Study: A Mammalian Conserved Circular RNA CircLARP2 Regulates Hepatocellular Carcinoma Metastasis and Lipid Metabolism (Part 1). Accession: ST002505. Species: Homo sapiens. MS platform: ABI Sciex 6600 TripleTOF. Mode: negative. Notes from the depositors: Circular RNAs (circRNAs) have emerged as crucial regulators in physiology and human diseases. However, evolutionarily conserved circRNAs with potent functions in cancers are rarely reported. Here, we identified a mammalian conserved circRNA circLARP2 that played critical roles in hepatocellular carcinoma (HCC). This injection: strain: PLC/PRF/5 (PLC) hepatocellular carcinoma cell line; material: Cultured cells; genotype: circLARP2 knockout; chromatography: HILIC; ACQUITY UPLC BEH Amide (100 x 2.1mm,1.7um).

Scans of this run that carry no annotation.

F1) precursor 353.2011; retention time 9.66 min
59.0125 666
59.0168 666
79.9571 666
96.9591 999
112.0430 333
143.0491 666
180.0596 666
188.9358 999
236.8963 333
283.2564 666

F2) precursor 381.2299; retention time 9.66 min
61.9873 250
78.9588 250
96.9563 500
96.9632 250
96.9743 250
200.9529 500
242.8701 250
260.8837 250
260.9041 250
280.8706 250
280.9059 500
280.9318 250
294.0682 250
381.2252 999

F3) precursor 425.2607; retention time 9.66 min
78.9601 421
86.0249 169
105.9990 169
127.0486 169
128.0325 253
134.0495 337
143.0406 169
158.9247 253
160.0088 169
175.0196 169
179.0466 169
254.0792 169
304.0598 421
425.2573 999

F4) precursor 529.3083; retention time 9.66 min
78.9613 247
159.9999 82
425.2457 82
426.2807 82
527.6415 82
529.3050 999

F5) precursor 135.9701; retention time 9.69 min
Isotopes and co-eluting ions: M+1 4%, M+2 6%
80.9667 999

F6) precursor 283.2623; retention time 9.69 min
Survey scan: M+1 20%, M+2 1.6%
59.0168 130
61.9884 130
78.9576 521
96.9632 130
154.0541 261
200.9569 130
283.2612 999

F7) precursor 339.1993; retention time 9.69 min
59.0136 666
61.9928 666
78.9514 333
78.9639 666
96.9702 333
185.9311 333
214.9073 333
260.8997 333
260.9110 333
276.8699 333
279.2246 333
279.2387 333
283.2636 999
302.8361 333

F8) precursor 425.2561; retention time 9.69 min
61.9873 117
78.9601 350
105.9975 233
128.0357 233
143.0390 117
143.0491 117
158.9282 117
171.0734 117
175.0178 350
306.0650 233
339.1978 350
381.1183 233
408.0123 233
425.2544 999

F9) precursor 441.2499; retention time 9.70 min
78.9576 315
112.0401 158
154.0593 158
280.9154 158
324.8858 158
340.8613 158
341.8712 158
359.8755 158
423.8618 315
425.2429 158
441.2521 999

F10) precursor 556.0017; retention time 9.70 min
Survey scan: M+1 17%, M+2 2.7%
373.9461 135
393.9639 999
409.9589 135
441.2256 135
455.9836 269
475.9927 673
491.9738 269
493.9674 269
515.9902 135
520.7666 135
535.9985 993
536.0213 135
536.9684 135

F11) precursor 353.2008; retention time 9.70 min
59.0114 500
78.9626 500
79.9609 262
96.9577 999
96.9674 761
99.0582 262
143.0474 761
154.0576 262
172.9550 262
177.0200 262
177.0312 500
177.8997 262
179.8938 262
188.9397 999

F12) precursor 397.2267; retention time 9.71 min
42.9981 52
59.0082 52
59.0179 152
73.0301 52
78.9551 152
96.9563 152
96.9688 52
134.0381 52
258.8791 52
258.8927 100
259.8680 52
280.9013 100
318.8784 152
397.2310 999

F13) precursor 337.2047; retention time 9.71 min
96.9730 500
258.9200 250
274.8747 250
275.8867 250
318.8737 250
337.2058 999

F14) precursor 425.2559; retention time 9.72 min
61.9862 86
78.9577 86
96.9536 86
96.9647 86
128.0310 86
134.0399 86
143.0425 86
150.0174 86
158.9284 172
160.0054 172
179.0468 86
210.0899 86
240.8861 86
425.2577 999

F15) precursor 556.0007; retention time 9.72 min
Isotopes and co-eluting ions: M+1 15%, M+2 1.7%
393.9670 32
393.9893 24
394.9521 8
413.9662 8
475.9961 53
493.9709 16
493.9803 16
493.9928 16
501.7872 8
515.9619 8
515.9938 16
535.9990 97
554.2422 24
556.0035 999

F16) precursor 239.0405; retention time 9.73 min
43.0018 200
61.9895 599
64.9525 400
74.0061 400
74.9933 400
78.9614 400
91.0245 599
93.0451 400
108.0472 200
137.0384 400
154.0594 999
207.0419 400
220.8620 999
223.0266 599

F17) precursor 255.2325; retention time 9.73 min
41.9951 250
78.9564 500
78.9639 500
80.9213 999
131.0745 250
136.9364 250
154.0612 250
154.9449 250
176.9323 250
207.0419 250
223.0161 250
237.8600 250
255.2297 749

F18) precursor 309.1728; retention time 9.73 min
59.0158 110
61.9862 110
78.9564 220
79.9559 110
96.9605 999
112.0342 110
154.0629 220
154.9449 110
180.9225 330
188.9322 110
210.9890 110
211.0053 110
220.9164 220
246.9031 330

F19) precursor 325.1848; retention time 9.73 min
59.0126 666
78.9589 999
96.9550 333
96.9647 333
122.9829 333
183.0056 999
183.0208 666
184.0125 333
262.8600 333
270.9494 333
309.1754 666

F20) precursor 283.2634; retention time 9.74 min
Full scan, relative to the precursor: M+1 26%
43.0008 262
59.0114 500
61.9884 999
78.9588 761
96.9591 262
96.9674 262
154.0575 262
200.9569 262

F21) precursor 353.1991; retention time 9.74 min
59.0104 123
78.9588 81
79.9558 42
96.9591 161
122.9797 81
143.0440 81
154.9483 42
160.0035 42
180.0294 42
180.0596 42
188.9320 204
188.9455 161
283.2825 81
353.2027 999

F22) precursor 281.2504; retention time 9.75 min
42.9971 250
61.9828 500
78.9588 999
176.0454 250
214.9154 500
262.8710 250

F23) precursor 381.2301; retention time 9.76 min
59.0147 333
61.9884 333
78.9601 999
96.9618 666
242.8723 333
280.8588 333
280.9035 999
281.9006 333
281.9218 333
297.8633 333
302.8311 333
318.8883 333
319.8853 999
362.8536 333

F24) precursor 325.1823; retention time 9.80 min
59.0104 61
61.9873 61
78.9526 61
122.9782 61
183.0112 122
184.0201 122
194.8903 61
262.8644 61
265.1452 61
289.0061 61
325.1798 999

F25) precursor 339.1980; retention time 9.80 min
59.0126 999
61.9895 749
78.9576 250
96.9577 250
178.9152 250
183.0055 749
183.0207 250
220.9350 250
257.9260 250
260.9179 250
276.8723 749
280.8872 250
320.8916 500
325.1899 500

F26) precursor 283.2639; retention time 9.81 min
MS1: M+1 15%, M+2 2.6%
59.0115 999
61.9873 999
78.9589 999
96.9688 523
156.0066 523
156.9505 523

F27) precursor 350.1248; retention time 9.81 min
61.9840 114
61.9917 114
78.9589 219
96.9591 219
116.9245 114
128.0389 114
148.9711 114
154.0576 114
188.9379 552
244.9155 219
265.1521 999
283.2684 552
294.8858 219
310.8750 219

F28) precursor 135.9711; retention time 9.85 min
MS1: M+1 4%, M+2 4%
66.0019 500
79.9508 999
80.9667 999
95.9503 500
105.9599 999
135.9679 999

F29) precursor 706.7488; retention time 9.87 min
42.9999 579
61.9873 579
606.7744 736
626.6955 579
626.7412 736
626.7869 579
644.7244 579
652.7482 579
670.6832 579
670.6941 579
670.7050 946
670.7487 736
688.7248 946
688.7579 999

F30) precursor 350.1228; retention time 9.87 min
59.0147 130
61.9895 194
78.9588 65
96.9632 194
154.0628 130
176.0379 65
188.9397 416
204.9202 130
222.9130 65
244.8846 65
244.9043 130
257.9281 65
265.1519 999
294.8880 130

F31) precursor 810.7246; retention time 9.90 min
61.9873 999
92.9245 500
94.9221 500
119.9399 500
756.7545 999
774.6476 999
774.6633 999
774.7063 999
774.7297 999
792.6786 999
792.7063 999
792.7221 999
792.7815 999
793.6798 999

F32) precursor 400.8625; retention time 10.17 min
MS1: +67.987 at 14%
59.0147 368
61.9884 280
92.9299 96
94.9222 96
119.9492 184
121.9410 96
146.9627 96
188.9359 280
198.8947 96
219.9420 96
257.9237 96
283.2495 96
294.9002 999
400.8603 368

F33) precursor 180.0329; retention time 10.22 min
42.0015 26
45.9942 13
61.9895 272
72.0822 13
77.9731 38
79.9559 999
88.0252 26
94.9222 51
99.9553 26
106.0453 13
109.0309 13
117.9584 13
122.0342 13
164.0349 26

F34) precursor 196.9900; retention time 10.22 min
41.9987 100
59.0136 421
61.9884 100
76.9762 200
79.9559 200
109.0206 100
116.9260 100
119.0169 100
136.9347 150
137.0268 100
150.0191 100
178.8851 250
178.8964 200
178.9847 999

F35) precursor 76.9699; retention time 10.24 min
59.7902 17
59.9652 999
76.9689 901

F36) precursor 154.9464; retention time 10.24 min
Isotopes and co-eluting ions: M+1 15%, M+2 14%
59.0137 999
76.9714 103
136.9381 33

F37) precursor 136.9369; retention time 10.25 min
65.0387 200
66.0123 200
76.9689 999
78.9165 200
78.9665 200
91.0192 200
93.0303 400
99.9231 400
108.0254 200

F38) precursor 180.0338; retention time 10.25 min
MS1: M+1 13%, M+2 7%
41.9988 20
61.9885 186
63.9632 40
76.9702 20
78.9689 20
79.9585 999
94.9250 60
94.9784 20
95.9807 20
99.9484 20
105.0364 20

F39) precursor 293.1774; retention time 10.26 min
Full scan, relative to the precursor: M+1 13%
61.9884 292
79.9596 48
92.9285 204
96.9604 999
97.0628 48
119.9460 387
176.9264 48
214.9072 48
220.1482 122
220.1565 48
221.1459 95
232.9250 48
236.1054 122
293.1748 754

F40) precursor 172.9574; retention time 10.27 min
59.9684 18
76.9700 241
136.9362 999
154.9465 268

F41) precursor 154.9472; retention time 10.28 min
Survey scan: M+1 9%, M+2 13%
59.0136 999
76.9725 123
94.9797 18
136.9347 45

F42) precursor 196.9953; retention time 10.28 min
59.0136 639
61.9873 336
76.9676 256
78.9676 168
79.9533 256
80.9553 168
109.0279 168
116.9290 256
119.0138 168
122.0248 168
136.9347 168
137.0251 168
178.8944 256
178.9828 999

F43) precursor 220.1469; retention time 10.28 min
61.9895 469
94.9249 97
98.9519 97
99.9215 97
108.0267 186
134.8952 97
135.9744 186
148.0515 186
149.0619 637
150.0190 97
178.9828 97
205.1194 654
220.1483 999

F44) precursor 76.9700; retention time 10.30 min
59.9662 999
76.9700 657

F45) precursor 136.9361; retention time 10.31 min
41.9960 127
45.9942 381
59.0125 254
59.9640 127
65.0374 381
65.9973 381
75.9576 127
76.9688 999
78.9676 381
79.9571 127
93.0369 781
99.9257 799
108.0179 254
136.9330 381

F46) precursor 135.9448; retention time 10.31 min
41.0138 45
41.9978 91
61.9906 422
66.0019 45
77.9706 91
79.9558 182
80.9654 182
93.0342 45
95.9489 45
100.9297 136
105.9570 91
108.0500 45
108.9575 45
109.9468 999

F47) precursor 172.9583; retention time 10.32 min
76.9676 196
136.9362 999
154.9465 190

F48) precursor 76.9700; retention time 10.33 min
59.9662 999
76.9713 676

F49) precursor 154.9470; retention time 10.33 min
59.0136 999
76.9676 131
94.9783 19
96.9618 11
136.9363 50

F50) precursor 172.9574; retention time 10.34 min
76.9688 271
136.9362 999
154.9430 217

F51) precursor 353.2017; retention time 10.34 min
59.0114 359
61.9883 129
79.9520 44
80.9629 44
92.9312 85
96.9632 214
119.9490 169
121.9425 44
146.9643 85
172.9530 44
188.9338 129
188.9531 44
265.1472 85
353.1999 999

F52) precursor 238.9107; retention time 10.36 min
59.0136 60
74.9908 205
91.0217 149
98.9519 103
116.9305 599
142.9247 169
143.1129 46
149.0104 69
157.1212 66
158.9281 46
176.8984 318
194.9039 301
207.0396 281
223.0284 999

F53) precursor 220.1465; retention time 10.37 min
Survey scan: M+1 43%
59.0103 28
61.9872 338
65.0125 28
74.0169 28
79.9546 48
108.0222 48
121.0658 76
134.8919 48
135.9711 76
148.0480 407
149.0584 834
190.0983 48
205.1234 999
220.1461 964

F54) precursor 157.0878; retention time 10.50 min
41.0057 29
41.9987 57
59.0125 999
61.0197 74
69.0371 29
75.0102 29
75.9613 57
76.9676 74
78.9688 45
79.9571 29
96.9549 29
98.9519 315
99.9257 29
138.9397 57

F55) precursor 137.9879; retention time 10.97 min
42.0014 127
45.9942 677
58.0300 32
61.9883 291
65.9984 50
76.9700 32
77.9680 159
79.9570 204
92.0272 436
94.0425 32
95.9778 82
96.9576 95
108.0207 999
111.9373 322

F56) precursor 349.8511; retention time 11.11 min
61.9884 999
79.9596 38
94.9262 22
96.9590 147
119.9445 60
121.9441 157
146.9694 722
148.9675 38
153.0250 22
180.0313 22
188.9358 22
264.8979 22
265.1496 695
267.0199 22

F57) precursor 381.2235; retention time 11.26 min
59.0157 557
61.9861 999
96.9562 325
119.9489 163
121.9408 163
146.9675 464
172.9547 163
223.9377 163
224.1038 255
225.8636 163
228.0779 163
280.9079 163
283.2631 163
337.3262 255

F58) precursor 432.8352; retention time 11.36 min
59.0147 109
61.9895 157
89.0406 19
91.0218 19
92.9272 33
94.9277 19
96.9605 33
119.9446 138
146.9662 999
180.0333 19
194.9335 19
258.8498 33
310.8775 52
414.8041 33

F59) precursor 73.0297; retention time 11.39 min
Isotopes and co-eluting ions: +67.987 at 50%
44.9972 363
73.0277 999

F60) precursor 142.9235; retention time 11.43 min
41.0030 72
41.9960 113
43.0018 72
44.9981 72
59.0125 999
60.0196 72
61.0176 113
71.0469 72
80.9136 113
83.9343 72
84.9324 72
98.9324 381
100.9199 113
100.9312 144
